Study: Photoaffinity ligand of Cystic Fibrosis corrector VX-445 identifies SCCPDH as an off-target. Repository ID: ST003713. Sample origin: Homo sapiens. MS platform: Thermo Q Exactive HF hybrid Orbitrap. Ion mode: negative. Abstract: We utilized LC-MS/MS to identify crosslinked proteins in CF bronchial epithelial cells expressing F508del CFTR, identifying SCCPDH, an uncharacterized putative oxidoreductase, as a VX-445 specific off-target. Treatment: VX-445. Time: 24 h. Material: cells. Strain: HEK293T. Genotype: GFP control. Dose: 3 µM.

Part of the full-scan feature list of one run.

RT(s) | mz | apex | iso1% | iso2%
1700 | 107.036 | 2.2e4 | - | -
1713 | 83.025 | 3.4e4 | - | -
1716 | 106.040 | 1.4e5 | - | -
1719 | 106.040 | 1.3e5 | 5 | -
1722 | 106.041 | 1.5e5 | - | -
1724 | 106.041 | 2.0e5 | - | -
1729 | 106.041 | 2.0e5 | - | -
1732 | 136.862 | 2.2e4 | - | -
1733 | 106.040 | 2.0e5 | - | -
1737 | 106.040 | 1.2e5 | - | -
1741 | 106.041 | 1.1e5 | - | -
1743 | 136.862 | 2.4e4 | - | -
1747 | 106.041 | 1.7e5 | - | -
1751 | 106.040 | 1.9e5 | - | -
1752 | 136.862 | 2.4e4 | - | -
1755 | 136.862 | 2.3e4 | - | -
1757 | 106.040 | 1.2e5 | - | -
1763 | 106.040 | 1.3e5 | - | -
1767 | 136.862 | 2.4e4 | - | -
1767 | 106.041 | 1.8e5 | - | -
1770 | 136.862 | 2.4e4 | - | -
1778 | 106.041 | 9.7e4 | - | -
1784 | 106.040 | 1.6e5 | - | -
1786 | 106.041 | 1.1e5 | - | -
1789 | 106.041 | 1.7e5 | - | -
1790 | 83.025 | 3.2e4 | - | -
1797 | 106.041 | 1.8e5 | - | -
